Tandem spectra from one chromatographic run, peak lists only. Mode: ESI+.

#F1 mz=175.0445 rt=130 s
89.0612, 1; 98.0162, 1; 100.9879, 1; 103.9872, 1; 104.0323, 1; 109.9294, 1; 111.0199, 1; 113.0365, 2; 115.0081, 1; 120.0293, 2; 123.0358, 1; 124.0295, 1; 126.0429, 8; 127.0480, 1; 129.0341, 1; 132.0494, 1; 132.9826, 2; 133.0344, 9; 135.0506, 3; 142.0396, 3; 142.9893, 1; 146.0421, 14; 150.9915, 2; 151.0288, 2; 151.8103, 1; 155.0471, 24; 156.1005, 1; 161.0517, 1; 162.0388, 1; 169.0056, 1; 170.0566, 1; 175.0447, 100

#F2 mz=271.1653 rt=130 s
96.0490, 1; 101.0584, 2; 136.0771, 4; 137.0795, 2; 138.0849, 1; 144.1060, 2; 148.0762, 1; 152.0732, 2; 154.0857, 2; 167.0426, 1; 169.0620, 1; 169.0800, 1; 171.1140, 2; 172.0210, 1; 175.0588, 1; 180.1023, 1; 182.0723, 1; 185.0949, 2; 186.0662, 4; 187.9639, 1; 198.0160, 1; 199.0264, 2; 200.0258, 6; 201.0396, 2; 219.0518, 1; 225.0324, 1; 226.0446, 11; 227.0464, 2; 235.1435, 1; 244.0222, 2; 244.0539, 2; 253.1586, 2; 254.0399, 1; 254.1047, 2; 262.0322, 1; 271.1649, 100

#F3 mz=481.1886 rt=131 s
99.0459, 3; 118.0655, 4; 118.9408, 3; 127.0838, 3; 141.0757, 3; 187.1251, 3; 189.9783, 3; 190.0735, 4; 195.0539, 3; 195.0825, 4; 200.1406, 3; 206.9993, 4; 211.1100, 3; 215.1293, 3; 218.0560, 3; 233.0623, 7; 238.0368, 3; 241.0836, 3; 242.0848, 3; 271.1161, 21; 273.1349, 4; 275.1473, 4; 281.1850, 3; 310.1696, 4; 328.6669, 3; 344.9779, 3; 360.6902, 4; 376.1037, 3; 380.7615, 3; 419.1823, 3; 439.3178, 3; 462.1782, 4; 469.8553, 4; 479.2188, 14; 479.2644, 6; 481.1891, 100

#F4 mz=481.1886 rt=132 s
102.0569, 10; 113.0586, 9; 126.1014, 9; 172.1005, 9; 184.0947, 9; 189.1299, 9; 200.1048, 16; 217.1163, 9; 233.0570, 11; 241.1010, 11; 243.1605, 9; 248.0897, 8; 255.0676, 9; 269.1759, 17; 270.1075, 14; 271.1208, 23; 299.0301, 8; 299.1546, 12; 305.0657, 9; 306.0952, 11; 308.0542, 8; 310.0613, 10; 332.1388, 9; 371.2459, 12; 374.1471, 13; 374.2374, 11; 380.7369, 12; 423.2408, 10; 424.7165, 9; 461.1954, 9; 472.6719, 10; 478.1978, 10; 478.2550, 11; 479.1469, 10; 479.2181, 26; 481.1948, 100

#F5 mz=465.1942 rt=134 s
84.0821, 7; 86.0993, 6; 89.0612, 6; 111.1172, 6; 121.0658, 12; 122.0651, 6; 133.0878, 8; 163.1080, 6; 165.0856, 8; 179.0889, 6; 202.1081, 7; 214.0737, 5; 223.1129, 6; 245.1101, 6; 248.0957, 7; 249.1224, 7; 257.9351, 5; 259.0816, 8; 262.0308, 5; 271.1397, 5; 274.1178, 6; 289.1210, 6; 308.1664, 6; 323.1096, 5; 325.0716, 7; 346.1655, 6; 377.1360, 5; 388.2783, 7; 402.2245, 7; 413.7529, 6; 420.0026, 7; 446.2032, 6; 462.1939, 8; 462.3018, 8; 463.1581, 9; 465.1938, 100

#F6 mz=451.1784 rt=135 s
120.0442, 5; 133.0884, 10; 147.1131, 4; 166.0882, 4; 179.1066, 6; 183.0378, 4; 185.0984, 4; 202.0493, 4; 203.0985, 4; 209.0276, 4; 213.0629, 4; 227.0996, 4; 236.9969, 4; 245.0122, 5; 245.1009, 8; 247.0823, 46; 248.1144, 6; 265.0485, 5; 282.1402, 5; 283.1866, 4; 297.1080, 4; 302.1461, 4; 317.1334, 7; 321.3048, 5; 324.1365, 8; 326.1425, 4; 360.2418, 4; 361.1404, 6; 372.2250, 6; 372.3705, 5; 384.1639, 4; 391.1669, 7; 419.0977, 5; 440.2273, 5; 449.2006, 12; 451.1778, 100

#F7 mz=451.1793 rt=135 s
86.0950, 2; 118.0726, 2; 144.0449, 2; 147.1130, 8; 174.0470, 2; 184.0754, 2; 193.0314, 2; 198.0832, 2; 208.0786, 4; 247.0804, 21; 248.0803, 2; 249.0662, 2; 264.1791, 2; 267.1347, 2; 287.1353, 3; 293.1275, 2; 295.1662, 2; 304.0415, 2; 316.0803, 2; 358.0967, 2; 361.1614, 2; 363.1760, 3; 371.0742, 2; 371.2262, 10; 372.2374, 2; 391.1486, 2; 391.1994, 2; 393.1672, 3; 398.1649, 2; 403.1653, 2; 421.1506, 2; 423.0927, 2; 434.1459, 2; 435.0843, 2; 449.2050, 7; 451.1808, 100

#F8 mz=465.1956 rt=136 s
87.0436, 8; 123.0822, 4; 125.0593, 4; 130.0909, 6; 153.0672, 5; 166.0888, 4; 178.0271, 4; 183.1512, 6; 217.1264, 6; 237.1273, 8; 252.1185, 4; 262.0082, 4; 272.1251, 5; 277.0710, 4; 289.1242, 5; 293.0538, 6; 323.1201, 4; 330.1010, 5; 334.1005, 4; 342.1660, 5; 352.1667, 5; 353.1031, 5; 355.0367, 4; 366.1069, 5; 371.2296, 8; 392.1158, 5; 399.1387, 5; 402.2108, 5; 418.9359, 4; 434.7083, 5; 447.1897, 14; 448.1881, 4; 463.1530, 5; 463.2427, 6; 463.2831, 5; 465.1939, 100

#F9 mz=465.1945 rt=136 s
86.0970, 8; 93.0673, 5; 101.0653, 4; 104.0593, 6; 133.0818, 6; 135.0468, 6; 147.0769, 5; 149.1318, 5; 160.0736, 4; 174.1076, 5; 183.1077, 4; 224.0489, 4; 224.1118, 5; 226.9984, 4; 228.1588, 4; 234.1297, 7; 238.0518, 6; 241.1019, 4; 243.1237, 5; 245.1058, 8; 247.1060, 7; 251.1071, 5; 275.1485, 4; 289.1228, 13; 332.1385, 4; 345.0742, 6; 354.1697, 4; 370.0569, 5; 409.2081, 4; 427.0833, 4; 443.9622, 7; 447.1842, 15; 448.1775, 6; 450.2336, 5; 463.2005, 5; 465.1970, 100

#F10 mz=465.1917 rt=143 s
86.0926, 14; 91.0641, 8; 116.0719, 7; 123.0547, 9; 133.9769, 7; 150.0407, 7; 150.0839, 9; 159.0709, 9; 183.0884, 9; 184.1160, 8; 188.0725, 8; 196.0198, 7; 200.9225, 7; 216.0423, 8; 233.0542, 9; 237.0650, 10; 250.0575, 8; 252.1398, 13; 282.0805, 8; 290.0179, 8; 321.1750, 9; 328.2167, 8; 344.1210, 9; 349.1725, 14; 361.1761, 7; 403.0903, 7; 412.7907, 8; 417.2083, 8; 420.2077, 16; 435.0264, 8; 435.6952, 8; 449.1827, 9; 454.2391, 9; 462.1746, 8; 463.1518, 8; 465.1887, 100

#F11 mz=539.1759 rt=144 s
75.0917, 2; 123.0632, 2; 146.0650, 2; 153.0715, 2; 155.0754, 2; 176.0750, 2; 191.1171, 2; 195.1164, 2; 196.1357, 3; 223.0511, 2; 225.0461, 3; 274.1078, 2; 315.1324, 2; 340.1356, 3; 345.0607, 2; 377.1420, 2; 383.1098, 2; 391.1508, 2; 400.2273, 2; 408.2228, 2; 418.2216, 2; 419.2219, 15; 420.2306, 4; 427.1733, 2; 437.2400, 4; 439.1971, 2; 462.2185, 2; 482.1623, 3; 502.2030, 2; 523.2059, 2; 527.1381, 2; 530.6484, 2; 536.2632, 2; 537.2261, 7; 537.2493, 7; 539.1758, 100

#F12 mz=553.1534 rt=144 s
117.0712, 4; 140.0686, 7; 212.1450, 5; 222.1196, 4; 223.1402, 4; 231.0203, 5; 243.1175, 4; 248.1651, 4; 251.1872, 5; 260.0912, 4; 271.1107, 6; 287.1404, 4; 292.1954, 4; 293.0557, 4; 306.2200, 4; 308.1164, 5; 315.1676, 4; 319.1374, 5; 347.1665, 4; 350.0834, 4; 350.1317, 4; 357.1188, 4; 368.0606, 4; 441.1960, 4; 473.1971, 100; 473.7103, 5; 473.8846, 5; 474.1578, 5; 474.2024, 31; 475.1150, 5; 496.5641, 5; 539.5229, 6; 550.2852, 5; 551.1512, 7; 551.2014, 8; 553.1503, 28

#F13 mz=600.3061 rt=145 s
83.0483, 30; 144.0629, 31; 147.0767, 100; 148.0376, 30; 155.0834, 42; 158.0934, 32; 158.9958, 30; 167.0118, 42; 170.0433, 50; 187.0708, 76; 200.1325, 31; 204.1031, 32; 239.1069, 30; 276.1618, 42; 279.1528, 31; 305.1606, 34; 313.1201, 30; 327.1540, 32; 353.1860, 34; 358.1755, 34; 365.0968, 34; 376.1899, 32; 437.2467, 61; 441.7494, 30; 451.1851, 41; 473.5273, 31; 481.2689, 41; 483.1944, 30; 504.2497, 36; 555.1216, 36; 581.2652, 44; 582.2433, 36; 582.2917, 30; 583.2793, 34; 597.2904, 82; 598.2797, 46

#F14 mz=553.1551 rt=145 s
85.0716, 4; 120.0472, 4; 125.0408, 5; 151.0380, 3; 156.0136, 4; 159.0918, 3; 176.1595, 4; 195.1163, 4; 203.0054, 5; 204.0506, 3; 206.1125, 4; 235.1028, 3; 253.1024, 4; 261.0040, 3; 265.0315, 3; 281.1838, 4; 301.1141, 3; 331.1621, 5; 336.0831, 4; 390.0931, 4; 392.1593, 5; 395.1517, 4; 448.6721, 4; 473.0015, 4; 473.1967, 100; 474.1459, 6; 474.2002, 19; 475.1948, 7; 495.5656, 4; 499.1813, 3; 514.2156, 4; 531.2477, 4; 550.2470, 4; 551.1683, 4; 551.2419, 8; 553.1572, 18

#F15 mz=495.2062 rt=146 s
75.9227, 4; 122.1050, 3; 130.0849, 3; 131.0889, 6; 132.0800, 3; 169.0875, 7; 189.0756, 3; 204.0735, 5; 213.1626, 4; 217.1191, 3; 219.1503, 3; 233.0623, 7; 234.0661, 3; 238.0807, 3; 239.1149, 3; 241.0932, 4; 241.1523, 3; 245.0810, 6; 245.9733, 3; 247.0822, 5; 264.9311, 3; 267.1125, 3; 285.1312, 24; 286.1428, 7; 296.1389, 3; 336.1127, 5; 386.3038, 3; 398.6616, 3; 419.1869, 7; 426.0497, 3; 439.1569, 3; 447.1863, 3; 463.1936, 3; 493.1689, 6; 493.2254, 22; 495.2039, 100

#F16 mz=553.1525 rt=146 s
156.0801, 6; 186.1037, 7; 191.1303, 6; 201.0694, 7; 212.0274, 7; 230.9960, 7; 240.0850, 7; 248.1581, 9; 254.1189, 8; 262.0695, 10; 270.0695, 6; 275.0941, 7; 279.1595, 7; 281.0929, 8; 285.1033, 6; 287.1091, 6; 290.1019, 6; 294.1053, 8; 300.1225, 8; 305.0783, 6; 313.0597, 6; 365.1487, 7; 367.1060, 7; 371.1631, 7; 414.1403, 7; 421.2515, 6; 437.0837, 6; 445.9905, 6; 473.1580, 17; 473.1987, 100; 473.3285, 8; 474.1984, 12; 521.1792, 7; 537.1829, 8; 549.9195, 6; 553.1570, 44

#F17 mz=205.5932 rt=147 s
81.9913, 3; 86.0992, 3; 93.0495, 2; 100.9918, 2; 117.0395, 3; 119.0030, 2; 126.0454, 16; 139.0511, 13; 140.0594, 2; 143.0045, 3; 145.0198, 13; 147.0450, 3; 148.0576, 18; 149.0602, 5; 155.0222, 3; 156.0140, 2; 160.0592, 2; 161.0656, 99; 163.0288, 34; 170.0714, 3; 171.0833, 2; 175.0620, 3; 181.0373, 21; 181.0702, 3; 182.0069, 3; 183.0400, 3; 183.0776, 100; 189.0432, 10; 191.0183, 2; 192.0258, 2; 193.0383, 2

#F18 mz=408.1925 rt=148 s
349.1839, 60; 350.1870, 11; 408.1924, 100

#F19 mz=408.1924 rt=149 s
349.1836, 57; 350.1865, 9; 408.1927, 100

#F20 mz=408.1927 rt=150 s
349.1837, 60; 350.1870, 11; 408.1926, 100

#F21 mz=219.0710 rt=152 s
89.0575, 1; 100.9926, 1; 101.1113, 1; 104.0340, 1; 111.0215, 1; 117.0373, 2; 126.0461, 6; 126.0914, 1; 133.0320, 1; 139.0533, 10; 146.0426, 10; 146.0946, 1; 147.0362, 1; 148.0596, 7; 152.0621, 1; 155.0479, 11; 156.9221, 2; 159.0483, 4; 161.0650, 16; 163.0265, 1; 168.0154, 1; 168.0550, 28; 173.0736, 1; 177.0471, 2; 181.0629, 12; 182.0740, 1; 183.9525, 1; 187.0521, 1; 189.0285, 1; 189.9217, 1; 189.9495, 1; 190.0683, 16; 191.0691, 2; 199.0483, 1; 219.0712, 100

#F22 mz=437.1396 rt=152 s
110.0785, 1; 177.0503, 2; 195.0558, 3; 195.0870, 1; 203.0667, 1; 207.0530, 4; 221.0676, 3; 222.0222, 1; 225.0582, 1; 229.0879, 1; 233.0731, 3; 234.1323, 1; 240.7950, 1; 247.0805, 2; 251.0859, 2; 265.0976, 3; 267.1371, 1; 277.0956, 2; 278.0997, 1; 291.1113, 1; 321.1229, 1; 335.1074, 2; 350.1651, 1; 350.1854, 1; 354.6628, 1; 363.1558, 4; 375.1656, 2; 379.1268, 10; 379.1952, 2; 380.1296, 2; 381.1289, 1; 393.1425, 1; 419.1197, 1; 435.1776, 1; 435.2201, 20; 437.1383, 100

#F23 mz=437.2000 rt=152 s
86.0990, 5; 133.0196, 3; 133.0803, 3; 155.1147, 3; 177.0427, 4; 193.0130, 3; 207.0521, 3; 207.1186, 4; 221.0762, 5; 223.0803, 4; 223.1274, 3; 233.0657, 4; 234.1206, 3; 239.0706, 3; 247.1243, 3; 251.0828, 5; 265.0970, 5; 271.1440, 3; 277.1004, 6; 291.1230, 3; 294.1093, 4; 297.1272, 3; 321.1265, 6; 345.1489, 5; 349.1842, 13; 350.1827, 4; 357.1378, 3; 363.1650, 12; 375.1340, 3; 375.1637, 7; 379.1308, 7; 380.1261, 3; 412.1592, 3; 435.1437, 9; 435.2210, 84; 437.2013, 100

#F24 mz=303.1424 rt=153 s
97.0635, 8; 117.0556, 11; 120.0785, 7; 132.0844, 9; 135.0318, 9; 154.0947, 12; 159.0915, 16; 161.0623, 9; 162.0698, 11; 163.0750, 8; 168.0521, 9; 168.9611, 8; 183.0946, 10; 189.0741, 11; 193.1032, 9; 205.1040, 9; 213.1223, 8; 217.1448, 10; 243.8766, 8; 245.1372, 9; 251.9639, 7; 255.0201, 10; 257.0952, 7; 257.1303, 8; 258.1471, 9; 259.1471, 11; 265.0422, 11; 277.0943, 8; 284.1285, 8; 285.1194, 17; 286.1112, 9; 287.1887, 9; 293.1785, 10; 295.0901, 12; 301.1575, 16; 303.1420, 100

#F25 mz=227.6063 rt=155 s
89.0602, 3; 126.0411, 6; 137.0120, 8; 139.0528, 13; 145.0171, 16; 148.0588, 7; 161.0658, 58; 161.1148, 3; 163.0277, 38; 174.0722, 8; 181.0391, 22; 183.0790, 53; 184.0767, 4; 189.0443, 20; 196.0884, 4; 205.0910, 100; 207.0551, 41; 207.0934, 4; 209.0594, 5; 209.1241, 3; 215.0660, 3; 224.1635, 3; 225.0681, 10

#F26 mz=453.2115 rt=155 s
393.2099, 14; 394.2147, 3; 451.2156, 100; 453.2175, 7

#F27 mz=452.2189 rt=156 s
393.2099, 63; 394.2137, 10; 395.2151, 2; 452.2186, 100

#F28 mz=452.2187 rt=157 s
393.2098, 59; 394.2134, 11; 452.2187, 100

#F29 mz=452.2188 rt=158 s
393.2101, 64; 394.2111, 11; 395.2164, 3; 452.2189, 100

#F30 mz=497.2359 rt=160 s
159.0681, 1; 163.9886, 1; 171.1942, 1; 173.0705, 1; 175.0703, 1; 181.1364, 1; 182.0831, 1; 199.0514, 1; 202.0660, 1; 205.0206, 1; 207.1064, 1; 215.1490, 1; 235.0479, 1; 237.1253, 1; 245.1602, 1; 249.1146, 1; 282.1095, 1; 293.0728, 1; 330.1658, 1; 349.1910, 1; 351.0730, 1; 359.1340, 1; 364.1574, 1; 373.2261, 1; 393.6610, 1; 397.2475, 1; 441.2011, 1; 460.2565, 1; 479.1875, 1; 480.8702, 1; 491.5188, 1; 495.2184, 1; 495.2600, 1; 497.2357, 100

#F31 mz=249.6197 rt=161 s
119.0017, 4; 139.0519, 7; 145.0173, 24; 148.0555, 7; 152.0580, 4; 160.0575, 5; 161.0656, 60; 162.0667, 6; 163.0277, 25; 163.0625, 4; 174.0766, 6; 181.0381, 17; 183.0778, 32; 189.0426, 21; 196.0860, 11; 205.0916, 38; 207.0548, 56; 208.0580, 6; 218.0990, 5; 225.0649, 10; 227.1059, 100; 233.0700, 23

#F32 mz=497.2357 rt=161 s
437.2366, 14; 438.2408, 5; 495.2412, 100; 497.2377, 46

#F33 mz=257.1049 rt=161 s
89.0604, 20; 116.9632, 14; 134.0273, 9; 138.0361, 12; 146.0423, 13; 147.0399, 57; 148.0414, 11; 160.0493, 38; 160.9911, 7; 161.0447, 10; 161.0672, 20; 168.0567, 9; 174.0717, 10; 177.0066, 11; 179.0021, 16; 181.0656, 9; 182.0565, 22; 183.0793, 21; 193.0170, 6; 203.0744, 12; 204.0714, 20; 205.0173, 27; 205.0938, 12; 206.0201, 7; 206.0724, 8; 207.0490, 7; 218.1005, 9; 227.1012, 11; 231.0334, 9; 235.0973, 10; 241.1367, 7; 247.0357, 9; 249.0435, 16; 251.0789, 11; 254.2237, 9; 257.1029, 100

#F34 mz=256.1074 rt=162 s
100.9896, 1; 133.0319, 1; 139.0529, 10; 146.0412, 9; 147.0390, 2; 148.0579, 5; 152.0581, 5; 155.0461, 5; 159.0484, 3; 161.0658, 19; 163.0290, 5; 168.0537, 8; 174.0733, 12; 177.0459, 2; 181.0360, 2; 181.0638, 6; 183.0790, 11; 189.0444, 1; 195.0529, 2; 196.0885, 4; 203.0771, 2; 205.0112, 2; 205.0922, 17; 206.0943, 1; 207.0557, 8; 212.0792, 1; 218.1010, 4; 225.0849, 3; 227.1042, 10; 228.1081, 1; 233.0704, 3; 234.0929, 1; 235.0913, 2; 251.0811, 5; 256.1077, 100

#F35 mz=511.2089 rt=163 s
207.0538, 4; 233.0714, 3; 251.0806, 5; 393.2100, 5; 451.2149, 18; 452.2198, 3; 509.2199, 100; 511.2096, 80

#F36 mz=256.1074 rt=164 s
126.0453, 2; 133.0177, 2; 139.0532, 7; 146.0403, 6; 147.0602, 4; 152.0613, 4; 155.0479, 3; 158.0645, 2; 159.0470, 2; 161.0668, 13; 163.0290, 3; 168.0575, 5; 174.0719, 6; 181.0386, 3; 181.0661, 4; 183.0770, 16; 189.0458, 2; 190.0448, 2; 190.0700, 2; 195.0562, 4; 195.0847, 2; 196.0865, 10; 203.0784, 6; 205.0915, 18; 207.0533, 7; 212.0835, 2; 218.1022, 4; 225.0886, 4; 227.1060, 12; 233.0699, 5; 234.0922, 2; 239.0798, 2; 247.0805, 2; 251.0829, 9; 252.0912, 2; 256.1077, 100

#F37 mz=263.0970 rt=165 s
117.0400, 2; 126.0447, 8; 133.0180, 7; 139.0514, 9; 140.0292, 3; 145.0177, 3; 146.0427, 20; 148.0568, 4; 151.0294, 4; 154.0303, 3; 155.0462, 11; 159.0487, 7; 161.0664, 11; 163.0301, 5; 168.0545, 35; 169.0585, 3; 174.0734, 3; 177.0571, 7; 181.0625, 19; 183.0777, 21; 189.0500, 4; 190.0692, 10; 195.0496, 3; 203.0773, 17; 205.0900, 4; 207.0548, 6; 212.0814, 19; 221.0710, 3; 225.0615, 3; 225.0888, 14; 233.0685, 2; 234.0948, 16; 240.0925, 6; 247.0850, 3; 251.0807, 5; 263.0970, 100

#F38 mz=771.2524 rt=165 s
87.0438, 5; 89.0601, 2; 103.0390, 27; 121.0845, 2; 131.0683, 6; 133.0852, 5; 147.0652, 12; 147.1020, 4; 156.0121, 20; 157.0152, 2; 163.0967, 4; 175.0974, 5; 177.1099, 2; 191.0915, 12; 207.1232, 4; 235.1174, 6; 236.1171, 2; 279.1494, 3; 285.0216, 29; 287.0178, 12; 323.1689, 2; 385.2048, 2; 429.2342, 3; 441.2330, 9; 442.2380, 3; 443.2335, 2; 459.2527, 2; 487.2387, 100; 488.2419, 21; 489.2453, 4

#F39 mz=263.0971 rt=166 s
103.0398, 4; 115.0078, 3; 123.1006, 2; 126.0460, 1; 133.0181, 5; 137.0382, 1; 139.0522, 7; 146.0418, 15; 147.0432, 2; 148.0588, 3; 154.0220, 3; 155.0466, 11; 159.0487, 7; 161.0644, 20; 163.0265, 2; 168.0548, 30; 174.0736, 2; 177.0582, 8; 181.0623, 14; 182.0636, 3; 183.0782, 10; 184.0779, 5; 190.0687, 9; 203.0773, 14; 205.0932, 2; 207.0542, 4; 208.0632, 2; 212.0828, 9; 221.0721, 2; 222.0919, 2; 225.0888, 15; 233.0694, 2; 234.0938, 10; 240.0956, 6; 251.0792, 3; 263.0975, 100

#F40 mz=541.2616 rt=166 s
195.0786, 1; 200.1397, 1; 248.0352, 1; 249.0461, 1; 251.0854, 1; 263.0215, 1; 277.1012, 1; 291.0977, 1; 313.1254, 1; 346.0727, 1; 381.1246, 1; 395.4004, 1; 438.1057, 1; 454.2019, 1; 484.1508, 1; 496.2650, 1; 534.8063, 1; 539.1678, 1; 539.2662, 1; 541.2625, 100

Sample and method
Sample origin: Homo sapiens
Mass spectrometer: maXis
Study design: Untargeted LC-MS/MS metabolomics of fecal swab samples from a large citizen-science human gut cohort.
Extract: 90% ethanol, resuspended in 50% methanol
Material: feces
Clinical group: healthy
Title: AmericanGut3K dataset
